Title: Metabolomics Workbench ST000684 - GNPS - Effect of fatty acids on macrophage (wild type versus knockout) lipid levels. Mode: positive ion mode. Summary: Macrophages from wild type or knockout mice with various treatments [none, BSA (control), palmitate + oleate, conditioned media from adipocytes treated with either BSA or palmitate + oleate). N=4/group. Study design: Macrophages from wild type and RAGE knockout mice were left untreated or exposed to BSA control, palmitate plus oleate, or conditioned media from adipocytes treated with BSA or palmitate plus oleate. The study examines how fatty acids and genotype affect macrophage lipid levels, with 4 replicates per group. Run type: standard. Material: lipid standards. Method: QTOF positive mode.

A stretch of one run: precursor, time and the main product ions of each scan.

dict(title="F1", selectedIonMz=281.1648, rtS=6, data=[(151.0255,999),(150.0245,759),(149.0207,506),(281.1608,302),(207.0879,171),(206.0855,77),(121.0268,34),(205.0818,34),(122.0307,33),(123.0323,31)])

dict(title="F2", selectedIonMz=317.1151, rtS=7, data=[(317.1156,999),(256.9638,945),(98.9757,85),(282.2505,71),(258.2484,64),(300.2579,55),(196.9479,46),(282.2072,44),(214.9559,42),(59.0634,39),(257.9630,39),(257.2562,38),(154.9321,36),(274.9674,35)])

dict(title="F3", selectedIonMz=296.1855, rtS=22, data=[(149.0213,999),(279.1553,204),(205.0829,180),(121.0268,30)])

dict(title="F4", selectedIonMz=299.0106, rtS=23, data=[(135.0026,999),(299.0094,642),(217.0800,166),(217.0032,87),(187.0004,75),(130.9398,41),(217.1087,28),(281.1817,27),(221.0623,23),(239.0947,21)])

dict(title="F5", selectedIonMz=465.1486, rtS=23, data=[(301.1419,999),(465.1491,203),(186.9943,159),(104.9924,55),(300.9487,36)])

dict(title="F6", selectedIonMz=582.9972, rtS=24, data=[(582.9958,999),(268.9996,544),(433.0023,384),(186.9957,329),(418.9795,323),(500.9996,274),(351.0037,157),(337.0747,154),(419.0823,149),(478.9786,143),(358.9852,124),(305.1477,114),(278.9526,109),(522.9525,100)])

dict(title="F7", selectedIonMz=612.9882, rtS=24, data=[(335.1245,999),(301.1416,194),(448.9726,65),(612.9805,52),(284.9749,39),(366.9746,30),(553.0076,24)])

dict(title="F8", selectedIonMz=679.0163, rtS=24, data=[(679.0062,999),(515.0015,777),(268.9952,710),(515.0273,424),(433.0006,423),(374.9910,189),(597.0306,159),(360.9492,124),(278.9481,109),(618.8737,108),(600.9439,106),(514.9086,99),(186.9938,89),(351.0120,81)])

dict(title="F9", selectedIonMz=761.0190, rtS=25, data=[(761.0160,999),(700.9779,769),(515.0135,659),(700.9050,489),(597.0233,484),(268.9978,346),(700.8453,280),(619.0142,263),(360.9785,226),(699.9432,210),(678.9457,206),(483.2072,174),(432.9800,165),(433.0050,165)])

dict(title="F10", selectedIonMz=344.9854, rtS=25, data=[(344.9856,999),(262.9812,993),(104.9927,223),(328.0862,122),(285.1703,55),(180.9787,33),(304.1489,25)])

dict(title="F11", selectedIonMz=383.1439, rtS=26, data=[(301.1420,999),(383.1461,148)])

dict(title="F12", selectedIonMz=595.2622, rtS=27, data=[(317.1155,999),(209.2008,130),(409.1662,104),(317.1993,88),(409.1443,45),(301.1431,42),(164.9289,31),(535.1771,31),(578.2800,26),(535.1183,25)])

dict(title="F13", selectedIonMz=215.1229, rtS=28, data=[(215.1256,999),(154.9760,242),(113.9508,213),(102.1292,168),(173.1257,144),(180.0681,58),(155.1101,52),(131.9632,50),(69.9634,45),(197.1513,44),(114.0923,43),(174.0113,42),(131.0785,37),(197.1599,34)])

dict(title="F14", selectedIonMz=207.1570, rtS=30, data=[(207.1602,999),(73.0671,378),(131.1081,161),(165.9620,113),(133.0609,84),(89.0606,79),(165.1116,74),(190.0294,72),(59.0536,67),(133.0812,66),(190.1233,58),(133.1031,48),(105.0654,47),(151.0968,35)])

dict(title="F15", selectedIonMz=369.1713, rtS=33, data=[(369.1733,999),(105.0711,268),(266.9794,198),(327.0709,88),(88.1127,85),(309.1628,64),(301.1414,42),(327.0952,22),(308.9643,21),(164.9554,16),(143.0877,15),(84.0851,11)])

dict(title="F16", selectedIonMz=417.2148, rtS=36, data=[(119.0850,999),(120.0893,672),(121.0934,326),(356.9472,242),(399.3269,213),(335.1229,176),(400.2517,171),(250.9456,101),(119.1119,93),(334.9230,78),(59.0629,74),(130.0606,73),(88.1173,60),(81.0737,58)])

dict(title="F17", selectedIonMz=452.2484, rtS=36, data=[(452.2512,999),(239.1486,249),(435.3687,150),(435.3221,141),(417.3488,110),(89.0604,52),(133.0859,48),(393.1880,46),(417.3000,38),(389.9789,37),(262.1546,30),(261.9673,30),(435.3924,29),(177.1160,28)])

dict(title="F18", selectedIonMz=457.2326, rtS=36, data=[(457.2297,999),(71.0622,309),(69.0466,39),(440.2016,28),(423.2481,18),(327.1396,15),(440.2811,14),(59.0676,13),(119.0860,11),(296.1945,11),(374.9800,10),(440.2683,9),(397.1271,8),(323.2201,7)])

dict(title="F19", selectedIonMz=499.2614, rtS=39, data=[(499.2588,999),(59.0653,90),(439.2037,82),(378.9226,69),(397.2033,31),(113.0681,25),(396.2517,16),(373.9683,15)])

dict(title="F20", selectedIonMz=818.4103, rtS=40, data=[(415.2105,999),(432.2375,458),(818.4158,412),(387.1795,251),(404.2034,180),(119.0876,92),(267.1248,49),(281.1436,41),(135.0831,33),(281.1308,31),(758.9269,26),(696.0298,25),(121.0668,20)])

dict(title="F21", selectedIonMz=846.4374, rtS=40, data=[(415.2122,999),(432.2373,622),(846.4410,449),(119.0859,93),(281.1362,52),(135.0787,26),(397.1965,26)])

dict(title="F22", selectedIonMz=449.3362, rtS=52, data=[(449.3340,999),(59.0636,340),(171.1457,61),(88.1126,46),(171.1312,24),(366.2408,21),(98.9856,14),(367.2396,14),(127.0810,12),(282.9308,12),(203.0829,10),(113.0527,8),(414.2906,7),(389.0029,7)])

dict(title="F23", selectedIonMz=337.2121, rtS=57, data=[(59.0630,999),(337.2125,572),(279.0905,53),(216.9454,34)])

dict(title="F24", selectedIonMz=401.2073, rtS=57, data=[(401.2092,999),(59.0626,490),(88.1138,140),(296.9531,102),(89.1196,54),(296.9721,47),(214.9521,37),(280.9399,34),(340.9887,33),(341.1068,28),(338.9674,28),(256.9680,24),(366.3312,23),(343.1483,22)])

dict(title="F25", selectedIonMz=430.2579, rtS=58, data=[(430.2566,999),(88.1125,824),(395.3181,144),(413.3066,123),(413.3286,61),(333.2927,58),(389.3384,45),(311.3009,40),(413.2154,37),(85.0676,28),(413.1738,28),(311.2832,27),(367.8578,26),(102.1256,26)])

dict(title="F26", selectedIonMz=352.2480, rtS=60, data=[(74.0985,999),(352.2444,579),(88.1133,103),(335.3013,76),(335.2782,73),(279.0894,55),(131.0738,51),(59.0615,40),(201.0541,37),(274.9446,35),(149.0231,34),(335.1964,34),(109.1051,30),(335.2543,26)])

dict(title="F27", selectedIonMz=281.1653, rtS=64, data=[(151.0281,999),(150.0261,808),(149.0226,585),(281.1639,352),(207.0920,189),(206.0882,73),(205.0847,44),(122.0326,34),(121.0275,31),(123.0337,29),(98.9753,21)])

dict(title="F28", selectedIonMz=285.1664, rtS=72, data=[(285.1660,999),(155.0295,204),(229.1059,134),(165.0069,111),(142.0868,90),(59.0633,65),(123.0437,59),(225.1749,53),(199.0186,50),(225.0686,40),(184.0902,36),(180.9991,36),(181.0124,36),(100.0384,35)])

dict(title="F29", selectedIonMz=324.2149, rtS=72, data=[(324.2127,999),(279.1612,411),(149.0228,397),(205.0832,249),(289.2080,94),(197.1315,86),(307.2664,71),(289.1586,62),(307.2293,57),(307.1402,57),(241.1665,50),(223.1071,49),(113.0589,43),(101.0614,41)])

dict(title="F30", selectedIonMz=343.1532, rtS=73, data=[(302.1462,999),(163.0736,500),(301.1393,201),(105.0350,127),(327.0722,83),(59.0653,74),(325.2226,60),(88.1169,55),(308.2630,44),(256.1596,40),(256.1941,40),(98.9874,25)])
